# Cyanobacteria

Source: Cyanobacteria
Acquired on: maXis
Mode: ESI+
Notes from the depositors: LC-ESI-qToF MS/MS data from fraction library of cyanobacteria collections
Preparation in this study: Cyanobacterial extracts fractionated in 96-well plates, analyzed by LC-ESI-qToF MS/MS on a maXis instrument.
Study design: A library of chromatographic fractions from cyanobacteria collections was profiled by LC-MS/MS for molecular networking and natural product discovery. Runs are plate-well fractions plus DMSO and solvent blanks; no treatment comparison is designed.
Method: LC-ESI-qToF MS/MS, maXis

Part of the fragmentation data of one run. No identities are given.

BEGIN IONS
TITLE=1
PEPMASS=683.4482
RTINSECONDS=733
430.897 999
551.334 802
613.341 731
466.541 553
158.960 535
347.783 464
273.222 455
481.057 428
113.971 410
362.932 410
408.952 410
680.973 410
339.156 401
219.171 392
378.376 392
200.098 384
241.931 384
457.277 384
608.398 384
681.533 384
200.954 374
226.952 374
681.412 374
231.094 366
325.321 366
347.175 366
680.506 366
156.950 357
278.992 357
373.006 357
446.855 357
498.895 357
577.262 357
641.571 357
297.281 348
439.189 348
END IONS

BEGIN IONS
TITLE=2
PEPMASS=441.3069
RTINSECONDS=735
438.240 999
439.242 640
438.470 546
397.356 453
438.501 410
399.241 388
439.508 388
200.952 374
245.058 374
406.216 331
375.146 302
186.087 295
396.413 288
259.125 280
274.104 280
275.114 280
271.150 259
371.163 259
377.219 259
371.087 252
439.340 237
END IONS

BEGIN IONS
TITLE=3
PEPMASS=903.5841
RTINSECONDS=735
226.952 999
362.927 360
566.895 291
634.873 264
430.917 193
498.904 177
265.959 176
158.965 137
558.852 128
431.919 125
770.855 123
494.570 107
635.892 91
427.852 86
179.122 85
191.185 80
174.996 78
377.010 78
243.938 77
499.935 75
833.618 75
460.295 74
533.351 74
419.243 72
533.217 72
364.925 70
442.855 70
294.942 69
598.897 69
741.547 69
877.867 69
283.267 67
361.000 67
441.290 67
600.535 67
613.490 67
END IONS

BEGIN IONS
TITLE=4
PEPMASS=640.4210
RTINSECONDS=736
640.414 999
265.963 346
569.314 263
226.949 249
570.313 211
255.226 183
637.454 180
607.883 176
638.413 176
638.682 176
379.918 173
122.095 169
508.129 163
638.614 163
507.313 159
261.124 156
158.962 145
311.322 145
571.330 145
284.270 142
511.585 142
520.573 142
217.067 135
283.321 135
369.895 135
638.305 135
283.263 131
197.981 128
256.243 128
337.238 128
569.414 128
599.263 128
624.829 128
242.919 124
634.067 124
282.319 121
END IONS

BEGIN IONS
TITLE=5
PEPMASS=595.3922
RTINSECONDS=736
226.954 999
525.285 849
158.963 399
462.124 399
464.518 399
592.633 300
537.343 281
551.601 281
457.839 277
184.897 258
121.110 253
430.913 249
563.358 244
82.098 235
294.935 235
507.295 235
227.961 230
593.400 220
593.351 216
471.243 206
583.394 206
282.316 202
538.597 202
275.110 197
593.508 197
253.064 192
454.833 192
494.560 192
591.420 192
469.241 188
526.287 188
578.669 188
200.949 183
257.155 183
467.548 183
593.458 183
END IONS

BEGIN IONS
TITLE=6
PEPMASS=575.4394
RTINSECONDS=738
573.548 999
572.529 895
573.329 886
573.443 782
407.186 521
408.369 504
287.159 495
173.085 486
492.559 452
335.049 434
265.968 426
217.158 408
306.895 408
442.302 408
311.353 391
535.370 391
304.970 373
533.319 373
573.496 365
155.064 356
558.412 356
573.846 356
200.949 330
223.096 321
460.949 321
409.170 304
437.173 304
351.178 295
463.298 295
352.185 261
END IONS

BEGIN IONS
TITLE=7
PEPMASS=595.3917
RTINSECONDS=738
362.932 999
525.286 999
254.286 669
506.569 571
464.515 481
456.833 443
461.017 428
200.123 398
282.316 368
184.113 360
214.244 353
521.577 353
305.158 345
353.126 345
592.360 345
526.293 338
329.109 330
322.960 323
534.556 323
173.078 315
226.950 315
268.300 315
526.209 315
539.607 315
255.931 308
284.296 308
243.115 300
255.282 300
549.274 300
592.597 300
184.887 293
493.550 293
132.996 285
265.967 285
555.429 285
311.297 278
END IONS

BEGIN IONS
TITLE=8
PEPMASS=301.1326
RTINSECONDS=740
240.231 999
299.173 961
299.106 809
184.887 645
299.345 569
198.118 556
255.135 531
283.171 506
129.988 455
END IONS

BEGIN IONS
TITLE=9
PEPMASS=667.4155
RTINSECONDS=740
558.385 999
362.923 863
226.951 559
430.909 386
158.965 370
664.448 337
334.133 329
665.577 312
283.262 308
446.251 263
562.855 259
151.153 238
150.127 214
315.185 210
663.446 210
559.379 206
228.949 193
471.299 193
90.976 189
320.875 189
122.096 185
292.965 185
558.237 185
665.382 185
174.130 181
351.150 177
366.127 177
531.192 177
212.897 169
300.024 169
363.919 164
205.137 156
447.263 156
460.876 156
530.042 156
384.166 152
END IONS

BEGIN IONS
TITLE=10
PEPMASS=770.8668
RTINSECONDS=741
226.951 999
498.901 412
430.916 295
566.889 292
634.869 227
158.963 205
362.923 144
702.869 87
291.230 79
294.934 73
391.298 71
228.966 68
469.927 65
569.945 63
85.910 61
257.928 61
129.981 59
420.882 57
438.259 56
643.957 56
161.013 55
300.959 55
431.913 55
499.912 55
768.819 55
371.090 53
584.418 53
108.083 52
122.093 52
333.942 52
385.927 52
407.014 51
497.002 51
561.105 51
567.897 51
654.168 51
END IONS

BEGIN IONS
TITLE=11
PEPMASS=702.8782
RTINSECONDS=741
430.913 999
226.950 681
158.963 361
362.925 309
498.898 209
265.964 102
294.939 95
569.324 90
566.885 75
401.933 73
431.916 72
567.890 72
148.003 71
385.235 67
537.896 67
466.532 64
335.187 63
156.988 59
634.863 59
699.393 59
291.859 58
599.296 57
672.425 57
622.429 55
319.931 54
471.977 54
568.364 53
227.951 52
127.165 51
361.867 51
432.919 49
491.348 49
700.814 49
116.133 47
586.363 47
699.655 47
END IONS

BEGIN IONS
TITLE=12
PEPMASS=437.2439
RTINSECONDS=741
320.860 999
166.093 984
158.082 954
435.246 805
435.205 790
195.140 760
349.191 731
357.146 716
301.169 656
107.963 611
225.115 596
165.007 567
338.346 552
236.991 537
388.845 537
178.112 522
419.218 522
END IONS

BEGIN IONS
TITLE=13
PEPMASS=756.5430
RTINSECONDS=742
753.402 999
362.924 690
401.942 681
226.954 628
634.880 619
430.916 557
242.935 540
480.464 495
498.898 495
265.062 486
158.969 478
313.189 478
711.988 478
225.077 469
474.965 469
752.501 460
624.856 433
753.807 433
299.066 416
741.909 407
466.531 398
544.907 398
686.124 398
688.388 398
236.134 389
469.913 389
337.126 380
588.322 380
740.820 380
753.539 380
284.977 371
497.832 371
265.964 363
254.081 354
350.941 354
537.906 354
END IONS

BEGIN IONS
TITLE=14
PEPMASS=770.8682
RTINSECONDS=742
226.951 999
430.912 415
498.900 314
566.888 232
362.925 207
158.965 170
634.867 88
90.982 87
215.145 72
702.862 72
768.643 69
635.135 64
768.572 61
200.946 60
227.954 60
109.085 59
484.389 59
431.921 55
627.414 55
702.939 55
705.485 55
226.881 54
401.924 54
499.911 54
589.370 54
108.083 53
170.087 53
217.108 53
501.066 52
621.496 52
766.570 52
635.877 51
423.893 49
470.919 49
569.338 49
698.456 49
END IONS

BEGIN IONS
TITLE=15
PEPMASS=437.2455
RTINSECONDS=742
406.208 999
226.957 876
434.294 808
395.284 712
435.149 698
189.918 684
434.215 657
116.946 630
125.018 630
435.225 630
339.160 616
214.083 602
302.138 588
197.972 575
242.284 575
320.865 575
321.860 561
371.163 534
374.892 534
232.970 520
300.956 520
435.182 520
298.970 493
268.300 479
435.277 370
END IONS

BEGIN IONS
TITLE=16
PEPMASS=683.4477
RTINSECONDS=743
226.952 999
174.938 526
311.292 500
107.070 491
218.086 437
495.256 437
614.360 428
408.313 410
476.928 410
216.926 392
447.899 392
498.902 392
619.434 392
351.117 383
189.088 375
158.963 366
681.306 366
324.981 357
122.098 348
680.438 348
123.102 339
184.889 339
411.108 339
441.453 339
476.963 339
494.565 339
505.168 339
546.926 339
617.563 339
663.438 339
679.603 339
681.440 339
505.866 330
522.827 330
579.450 330
333.343 321
END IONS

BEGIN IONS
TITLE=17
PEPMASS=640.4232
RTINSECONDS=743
570.310 999
226.951 906
500.914 906
566.919 802
638.694 790
575.423 709
271.160 686
122.093 674
312.302 628
300.980 604
325.056 604
164.918 581
637.368 581
158.966 534
593.397 534
522.599 523
218.074 511
283.270 511
287.149 511
520.577 511
227.958 500
601.526 500
265.968 488
283.247 488
284.262 488
232.891 476
259.109 476
432.910 476
262.887 465
282.314 465
318.075 465
582.611 465
172.118 453
566.857 453
199.097 442
262.187 442
END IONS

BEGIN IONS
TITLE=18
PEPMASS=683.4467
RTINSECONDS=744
158.968 999
681.562 458
265.965 398
601.198 398
679.490 391
410.870 368
613.329 368
680.651 368
257.066 353
362.928 346
430.923 323
136.113 315
243.118 315
248.108 315
243.941 308
123.118 300
329.138 300
522.582 300
523.283 300
595.444 300
617.464 300
306.888 293
492.549 293
495.269 293
467.539 285
548.770 285
597.316 285
680.589 285
323.336 278
326.058 270
369.184 270
414.400 270
440.224 270
537.915 270
209.055 263
441.294 263
END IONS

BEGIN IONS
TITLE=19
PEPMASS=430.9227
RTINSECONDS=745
226.951 999
429.314 218
158.963 179
415.262 115
227.956 114
228.950 100
154.168 88
429.247 87
428.227 72
429.199 69
221.141 67
362.924 65
109.959 63
112.122 63
428.302 63
429.165 63
428.721 61
184.892 60
363.163 60
265.961 59
294.933 59
157.020 57
193.127 57
90.978 55
375.173 55
149.017 54
311.280 40
END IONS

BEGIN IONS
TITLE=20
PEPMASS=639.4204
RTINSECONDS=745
569.316 999
226.947 834
635.741 741
107.076 670
183.102 647
219.171 647
637.401 623
637.348 611
220.180 599
504.953 576
215.092 564
262.100 552
362.927 541
149.061 517
520.572 517
92.970 505
635.701 505
514.271 494
155.061 482
271.199 482
394.201 482
368.966 470
371.157 470
637.544 470
158.972 458
597.403 435
618.621 435
630.908 435
259.115 423
300.977 423
570.397 423
595.473 423
619.617 423
363.929 412
366.961 412
437.968 412
END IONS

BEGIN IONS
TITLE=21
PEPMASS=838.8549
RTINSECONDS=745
226.951 999
771.492 353
566.891 295
702.850 287
294.935 220
430.916 198
498.891 192
362.923 159
619.274 143
426.918 109
474.905 99
296.892 97
286.195 93
772.464 87
244.965 85
563.838 85
770.849 83
235.098 81
767.612 79
795.592 79
388.853 75
537.366 75
417.179 73
504.251 73
703.874 73
835.510 73
567.885 71
620.320 71
675.375 71
173.072 69
305.175 69
636.399 69
677.358 69
729.284 69
563.221 67
265.963 57
END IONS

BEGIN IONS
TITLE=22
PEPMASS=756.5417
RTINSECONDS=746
158.964 999
207.063 705
253.071 623
251.171 599
732.486 599
226.959 587
519.338 576
235.126 552
522.595 540
305.182 529
517.307 529
543.116 529
656.716 529
604.956 517
625.008 517
647.444 517
225.041 505
501.306 505
383.199 493
556.889 493
236.134 482
365.191 482
607.539 482
297.005 470
489.144 470
754.762 470
512.981 447
583.033 447
754.627 447
502.153 435
753.801 435
754.566 435
717.519 423
753.317 423
753.401 423
END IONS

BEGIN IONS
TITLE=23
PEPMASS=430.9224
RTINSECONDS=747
226.951 999
158.963 110
311.295 59
429.320 53
133.086 46
362.936 46
429.237 46
227.055 44
294.935 44
228.960 41
229.020 41
429.281 41
324.253 40
429.129 40
275.159 39
415.247 38
320.875 37
429.171 36
229.074 35
428.300 34
265.176 32
361.227 32
END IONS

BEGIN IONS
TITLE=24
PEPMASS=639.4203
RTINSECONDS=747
227.957 999
311.298 999
362.929 901
468.375 768
401.956 694
614.831 682
537.915 658
155.061 633
371.977 597
158.964 585
268.098 560
385.204 548
527.260 548
570.317 548
575.437 548
268.303 536
467.393 536
637.117 536
339.233 524
255.250 511
637.291 511
637.660 511
111.041 487
171.057 487
309.996 487
464.159 487
637.484 487
108.079 475
313.038 475
569.315 475
596.513 475
165.007 463
301.225 451
504.913 451
226.945 438
271.156 438
END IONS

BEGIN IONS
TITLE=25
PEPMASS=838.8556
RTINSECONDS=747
226.950 999
566.889 335
430.912 192
362.923 176
498.906 157
634.879 146
771.489 142
702.859 136
466.546 121
294.939 119
567.888 113
419.210 99
158.962 91
227.955 91
579.545 91
771.593 86
343.159 83
771.692 80
268.959 75
297.084 75
461.047 73
564.259 73
834.992 73
836.016 73
207.095 71
220.177 71
279.225 71
464.914 71
496.949 71
228.954 70
320.864 70
256.170 66
568.897 65
821.561 65
284.914 63
700.614 63
END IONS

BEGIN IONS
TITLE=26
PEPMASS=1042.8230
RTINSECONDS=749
226.951 999
362.927 331
430.914 307
838.828 296
294.939 240
770.851 236
906.820 236
158.963 166
270.976 156
498.891 154
522.591 151
364.926 112
430.082 112
634.878 112
1008.836 110
264.127 106
466.539 106
523.546 106
702.870 106
907.857 106
988.709 106
529.877 104
359.897 97
265.970 95
313.989 95
501.899 95
508.564 95
523.583 95
566.881 95
243.938 93
363.933 91
430.974 91
469.904 89
472.903 89
567.866 89
685.295 89
END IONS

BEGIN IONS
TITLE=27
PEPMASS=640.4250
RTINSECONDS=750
158.963 999
283.259 973
226.949 923
569.299 847
336.937 746
122.095 683
373.002 670
310.325 645
369.099 645
401.946 632
284.262 619
570.328 619
600.554 619
504.953 607
603.352 581
638.217 581
184.113 556
294.937 556
526.022 556
270.976 544
252.877 531
324.331 531
590.723 531
638.298 531
171.064 518
436.947 518
499.965 518
432.914 506
495.583 506
637.464 506
282.315 493
283.300 493
431.912 493
250.991 480
354.327 480
375.192 480
END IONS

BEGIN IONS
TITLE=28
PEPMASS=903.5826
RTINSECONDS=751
226.955 999
430.919 329
362.931 310
634.892 252
903.588 214
158.969 184
702.882 140
226.987 129
566.896 123
770.859 113
575.282 98
498.910 89
661.319 81
835.395 77
294.952 71
520.300 63
492.259 60
624.872 60
129.993 58
228.962 57
283.274 57
310.984 57
376.157 57
432.911 57
244.030 55
289.920 54
290.965 54
575.325 54
613.379 54
657.372 54
211.154 53
363.948 53
380.916 53
463.294 53
469.940 53
210.978 52
END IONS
